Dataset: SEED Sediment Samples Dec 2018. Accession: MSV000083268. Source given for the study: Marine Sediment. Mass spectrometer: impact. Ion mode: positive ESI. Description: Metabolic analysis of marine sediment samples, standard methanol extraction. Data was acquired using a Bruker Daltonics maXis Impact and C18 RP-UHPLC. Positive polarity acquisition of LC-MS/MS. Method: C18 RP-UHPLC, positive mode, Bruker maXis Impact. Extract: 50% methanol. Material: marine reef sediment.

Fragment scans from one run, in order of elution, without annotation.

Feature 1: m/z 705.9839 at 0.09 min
540.008 ... 5
602.023 ... 32
603.029 ... 7
622.029 ... 6
644.010 ... 100
645.011 ... 15
685.979 ... 13
705.982 ... 44

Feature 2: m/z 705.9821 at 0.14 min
602.024 ... 35
603.028 ... 7
643.893 ... 5
644.011 ... 100
645.015 ... 11
685.980 ... 8
705.980 ... 37

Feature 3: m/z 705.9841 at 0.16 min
582.020 ... 5
602.022 ... 25
644.012 ... 100
645.015 ... 12
685.975 ... 8
705.981 ... 40

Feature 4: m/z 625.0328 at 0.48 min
331.953 ... 1
393.970 ... 2
413.979 ... 2
415.973 ... 2
455.988 ... 2
475.994 ... 2
477.991 ... 4
540.006 ... 11
541.008 ... 2
558.018 ... 3
622.029 ... 100
623.032 ... 18

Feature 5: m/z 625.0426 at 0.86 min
331.954 ... 1
393.971 ... 2
413.977 ... 2
415.973 ... 2
455.988 ... 2
475.995 ... 3
477.990 ... 4
540.006 ... 11
541.009 ... 2
558.016 ... 4
622.029 ... 100
623.031 ... 18

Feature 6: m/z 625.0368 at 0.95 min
331.954 ... 1
393.971 ... 3
413.977 ... 2
415.974 ... 2
455.988 ... 2
475.994 ... 3
477.990 ... 4
540.006 ... 12
541.009 ... 2
558.017 ... 4
622.029 ... 100
623.031 ... 18

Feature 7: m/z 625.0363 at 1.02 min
331.955 ... 1
393.971 ... 2
413.977 ... 2
415.972 ... 2
455.989 ... 2
475.993 ... 2
477.990 ... 4
540.006 ... 12
541.010 ... 2
558.017 ... 4
622.029 ... 100
623.032 ... 19

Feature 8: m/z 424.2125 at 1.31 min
84.960 ... 4
152.039 ... 4
170.049 ... 6
188.059 ... 5
198.044 ... 88
199.046 ... 6
206.071 ... 2
216.054 ... 100
217.058 ... 8
218.057 ... 2
234.065 ... 36
235.068 ... 3
265.123 ... 5
283.135 ... 7
284.136 ... 2
301.144 ... 5
311.128 ... 28
312.131 ... 5
329.138 ... 11
330.141 ... 2

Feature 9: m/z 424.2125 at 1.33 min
84.961 ... 5
152.038 ... 4
170.049 ... 6
188.059 ... 6
198.044 ... 94
199.046 ... 9
206.070 ... 3
216.054 ... 100
217.058 ... 8
218.059 ... 1
234.065 ... 44
235.069 ... 3
265.123 ... 4
283.133 ... 7
301.144 ... 6
311.128 ... 34
312.131 ... 6
329.138 ... 11
330.142 ... 2

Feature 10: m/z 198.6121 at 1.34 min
83.976 ... 8
84.961 ... 31
96.083 ... 12
103.975 ... 6
114.091 ... 12
120.977 ... 6
133.064 ... 9
139.008 ... 7
140.960 ... 6
142.068 ... 14
150.025 ... 10
151.074 ... 36
152.038 ... 98
153.039 ... 7
160.081 ... 20
168.009 ... 11
168.029 ... 10
170.049 ... 77
171.051 ... 7
186.020 ... 22
188.058 ... 100

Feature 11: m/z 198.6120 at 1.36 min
72.938 ... 6
84.960 ... 56
96.083 ... 15
109.994 ... 6
114.091 ... 12
133.065 ... 11
140.960 ... 5
142.070 ... 10
151.075 ... 40
152.038 ... 60
160.081 ... 12
170.050 ... 100
176.982 ... 11
186.022 ... 17
188.059 ... 49
189.065 ... 6

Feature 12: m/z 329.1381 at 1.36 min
96.081 ... 18
152.039 ... 5
158.011 ... 6
168.009 ... 7
170.026 ... 100
186.018 ... 7
187.024 ... 10
188.038 ... 47
189.042 ... 9
198.045 ... 5
200.001 ... 5
202.018 ... 7
204.031 ... 5
214.015 ... 26
216.055 ... 15
232.026 ... 17
281.096 ... 44
299.106 ... 92
300.108 ... 13

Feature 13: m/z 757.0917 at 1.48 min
136.072 ... 17
622.027 ... 3
644.008 ... 100
645.013 ... 12
731.936 ... 2

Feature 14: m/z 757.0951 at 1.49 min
136.073 ... 21
140.066 ... 3
602.017 ... 4
644.010 ... 100
645.012 ... 13
646.012 ... 4
713.921 ... 3

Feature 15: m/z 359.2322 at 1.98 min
191.158 ... 2
202.106 ... 3
209.163 ... 3
211.108 ... 3
237.144 ... 7
246.149 ... 31
247.148 ... 3
249.157 ... 100
250.159 ... 7
265.123 ... 11
283.131 ... 11
284.140 ... 2
301.143 ... 14
302.144 ... 2
311.122 ... 2
329.134 ... 2

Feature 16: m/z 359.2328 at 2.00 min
209.164 ... 6
211.110 ... 2
228.138 ... 2
237.144 ... 15
246.149 ... 48
248.142 ... 2
249.158 ... 100
250.159 ... 8
265.123 ... 8
283.133 ... 13
301.143 ... 12
311.127 ... 5
329.142 ... 2

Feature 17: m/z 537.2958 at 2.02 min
249.156 ... 4
265.123 ... 19
283.132 ... 14
284.139 ... 2
301.143 ... 12
311.128 ... 100
312.130 ... 12
313.135 ... 5
329.138 ... 68
330.142 ... 11
491.288 ... 16
492.292 ... 5
537.291 ... 3

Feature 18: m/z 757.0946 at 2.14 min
136.074 ... 18
137.078 ... 4
140.067 ... 6
644.009 ... 100
645.014 ... 14

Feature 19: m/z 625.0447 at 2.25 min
331.955 ... 1
393.971 ... 3
413.978 ... 2
415.972 ... 2
455.987 ... 2
475.994 ... 3
477.989 ... 5
540.007 ... 12
541.009 ... 2
558.018 ... 4
622.029 ... 100
623.032 ... 18

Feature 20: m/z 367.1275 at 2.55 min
100.993 ... 7
145.018 ... 20
163.026 ... 8
177.048 ... 3
181.038 ... 7
189.044 ... 52
207.054 ... 30
215.056 ... 4
225.064 ... 5
231.053 ... 4
233.068 ... 66
234.074 ... 10
251.081 ... 42
252.083 ... 5
253.080 ... 4
259.084 ... 4
277.095 ... 93
278.097 ... 6
279.093 ... 5
321.121 ... 100
322.122 ... 11

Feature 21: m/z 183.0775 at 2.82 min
56.969 ... 6
70.980 ... 8
91.023 ... 7
95.026 ... 5
97.969 ... 6
98.976 ... 18
100.029 ... 7
100.992 ... 92
104.031 ... 4
112.990 ... 4
113.036 ... 21
117.039 ... 16
119.002 ... 47
120.003 ... 5
124.988 ... 9
126.045 ... 20
137.010 ... 8
138.126 ... 9
139.051 ... 29
143.002 ... 28
145.017 ... 100
148.056 ... 15
161.010 ... 13
161.065 ... 29
163.028 ... 75
166.156 ... 5
167.168 ... 5
181.038 ... 29

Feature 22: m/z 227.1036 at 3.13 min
98.976 ... 5
100.114 ... 5
100.991 ... 52
104.030 ... 5
114.094 ... 5
117.038 ... 5
119.002 ... 18
124.989 ... 6
126.043 ... 22
135.045 ... 5
139.051 ... 45
141.045 ... 4
143.001 ... 6
145.017 ... 100
148.054 ... 4
151.026 ... 5
161.064 ... 48
163.027 ... 75
181.037 ... 20
183.077 ... 30
187.028 ... 9
189.043 ... 76
190.044 ... 6
205.033 ... 5
205.090 ... 25
207.053 ... 54
225.064 ... 8
227.103 ... 11

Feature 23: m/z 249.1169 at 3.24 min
100.992 ... 37
117.039 ... 6
119.004 ... 16
126.044 ... 14
139.052 ... 26
145.017 ... 79
146.021 ... 4
148.056 ... 6
152.059 ... 8
161.013 ... 4
161.065 ... 41
163.027 ... 67
174.071 ... 6
181.039 ... 17
183.078 ... 26
187.031 ... 4
189.043 ... 94
190.047 ... 4
196.083 ... 4
203.058 ... 4
205.091 ... 36
207.054 ... 73
215.059 ... 4
225.064 ... 11
227.103 ... 37
233.070 ... 100
234.071 ... 7
249.116 ... 36

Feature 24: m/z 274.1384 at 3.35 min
100.989 ... 29
145.018 ... 99
147.017 ... 17
161.065 ... 40
162.066 ... 21
163.031 ... 33
181.042 ... 32
183.074 ... 32
187.028 ... 20
189.045 ... 100
190.049 ... 33
193.034 ... 23
207.052 ... 50
208.058 ... 30
209.060 ... 29
211.050 ... 18
233.071 ... 66
234.073 ... 46
237.064 ... 25
250.118 ... 19
251.080 ... 28
272.133 ... 19

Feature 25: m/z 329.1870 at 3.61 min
89.061 ... 100
133.086 ... 81
177.113 ... 26

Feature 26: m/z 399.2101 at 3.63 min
89.060 ... 11
115.961 ... 25
133.088 ... 13
163.027 ... 16
396.202 ... 11
396.703 ... 34
399.210 ... 100

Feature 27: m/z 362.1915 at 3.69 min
362.190 ... 58
362.243 ... 100

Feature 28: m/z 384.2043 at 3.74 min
89.061 ... 8
133.086 ... 6
144.077 ... 2
189.042 ... 3
194.872 ... 2
233.071 ... 6
235.075 ... 2
251.083 ... 2
277.097 ... 3
321.127 ... 2
381.699 ... 10
384.205 ... 100

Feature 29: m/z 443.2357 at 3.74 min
89.060 ... 9
133.083 ... 5
189.042 ... 4
277.096 ... 4
349.186 ... 4
359.241 ... 5
361.186 ... 4
393.210 ... 5
405.211 ... 4
418.218 ... 5
440.228 ... 13
440.308 ... 4
440.728 ... 10
441.316 ... 6
443.233 ... 100

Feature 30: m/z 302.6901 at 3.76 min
96.083 ... 9
166.018 ... 6
166.159 ... 12
183.113 ... 7
202.040 ... 5
202.105 ... 5
224.155 ... 6
228.140 ... 7
230.152 ... 8
237.148 ... 12
239.158 ... 5
240.159 ... 6
252.157 ... 6
253.161 ... 13
262.172 ... 18
263.176 ... 20
264.136 ... 6
267.172 ... 5
271.175 ... 9
276.175 ... 22
285.181 ... 25
293.686 ... 86
294.186 ... 19
294.683 ... 7
302.691 ... 100

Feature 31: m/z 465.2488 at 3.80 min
89.062 ... 3
277.098 ... 3
349.186 ... 2
393.211 ... 4
462.238 ... 7
462.742 ... 9
463.238 ... 3
463.326 ... 100
465.246 ... 54

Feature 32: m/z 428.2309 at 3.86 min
89.059 ... 12
133.087 ... 9
177.114 ... 7
201.108 ... 5
233.070 ... 5
387.213 ... 5
425.219 ... 8
428.230 ... 100

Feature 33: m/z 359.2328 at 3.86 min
96.081 ... 7
189.114 ... 4
228.137 ... 5
237.143 ... 18
246.148 ... 7
265.121 ... 4
293.194 ... 8
293.685 ... 45
294.187 ... 5
332.216 ... 5
350.227 ... 24
350.727 ... 10
351.227 ... 9
359.232 ... 100

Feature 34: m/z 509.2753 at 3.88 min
89.062 ... 1
166.089 ... 1
177.114 ... 1
189.077 ... 1
217.113 ... 1
233.071 ... 1
251.080 ... 1
261.127 ... 1
305.158 ... 1
349.184 ... 1
393.211 ... 1
405.208 ... 1
437.231 ... 3
449.233 ... 1
462.236 ... 1
481.258 ... 2
484.249 ... 1
493.259 ... 2
494.265 ... 1
506.268 ... 9
506.772 ... 5
507.268 ... 3
507.772 ... 1
509.274 ... 100

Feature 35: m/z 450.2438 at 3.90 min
89.061 ... 2
133.085 ... 4
166.088 ... 1
174.073 ... 3
177.113 ... 3
233.070 ... 2
251.082 ... 2
447.239 ... 3
447.741 ... 5
448.231 ... 2
450.243 ... 100

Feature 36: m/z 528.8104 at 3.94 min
89.061 ... 82
177.112 ... 62
393.214 ... 100
481.262 ... 76
527.102 ... 56

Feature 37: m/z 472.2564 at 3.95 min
89.060 ... 3
133.085 ... 5
144.075 ... 2
177.112 ... 4
469.247 ... 5
472.256 ... 100

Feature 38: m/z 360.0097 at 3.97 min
100.113 ... 6
148.007 ... 4
182.154 ... 4
196.105 ... 6
224.154 ... 8
228.140 ... 8
237.142 ... 33
238.148 ... 4
259.141 ... 6
264.135 ... 4
283.133 ... 5
287.191 ... 5
291.686 ... 5
296.202 ... 4
300.186 ... 4
309.707 ... 5
314.205 ... 5
318.710 ... 5
323.212 ... 11
332.218 ... 29
332.717 ... 13
333.220 ... 4
341.223 ... 53
341.725 ... 29
342.221 ... 5
350.228 ... 100
350.730 ... 44
351.230 ... 12

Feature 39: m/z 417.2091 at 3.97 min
237.143 ... 63
285.182 ... 36
293.690 ... 100
294.186 ... 26
342.711 ... 26
345.181 ... 28
350.230 ... 44
350.727 ... 28
360.704 ... 28
369.190 ... 30
378.207 ... 91
378.704 ... 39
387.218 ... 35
387.711 ... 45
406.773 ... 56
407.267 ... 41
417.214 ... 89

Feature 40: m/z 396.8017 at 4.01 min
79.054 ... 2
96.082 ... 12
113.108 ... 5
114.092 ... 100
115.096 ... 9
126.090 ... 2
132.105 ... 3
171.095 ... 3
187.135 ... 5
208.182 ... 3
209.166 ... 24
210.167 ... 5
226.192 ... 9
227.176 ... 15
228.159 ... 19
245.183 ... 2
322.251 ... 16
339.273 ... 6
340.264 ... 6
341.246 ... 4
387.790 ... 2

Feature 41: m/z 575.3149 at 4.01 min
89.060 ... 2
144.078 ... 2
481.255 ... 2
525.297 ... 2
572.310 ... 6
572.816 ... 2
573.303 ... 4
575.313 ... 100

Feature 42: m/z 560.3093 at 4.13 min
559.303 ... 7
560.307 ... 100

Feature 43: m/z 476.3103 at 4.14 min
313.211 ... 2
348.261 ... 2
476.309 ... 100

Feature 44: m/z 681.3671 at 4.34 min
679.367 ... 5
681.366 ... 100

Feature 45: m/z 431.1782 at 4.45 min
124.938 ... 14
185.115 ... 4
287.063 ... 13
288.067 ... 1
425.164 ... 1
431.178 ... 100

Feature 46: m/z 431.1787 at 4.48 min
124.938 ... 17
142.947 ... 1
185.115 ... 5
186.118 ... 1
287.063 ... 14
288.068 ... 1
431.178 ... 100

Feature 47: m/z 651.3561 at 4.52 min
649.379 ... 1
651.357 ... 100

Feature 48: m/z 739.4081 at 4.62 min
737.419 ... 3
739.409 ... 100

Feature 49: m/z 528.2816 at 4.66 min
215.125 ... 15
229.143 ... 98
528.283 ... 100

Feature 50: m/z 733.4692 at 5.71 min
323.254 ... 5
730.445 ... 4
731.443 ... 5
733.471 ... 100

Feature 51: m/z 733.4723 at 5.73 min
323.258 ... 4
731.455 ... 5
733.470 ... 100
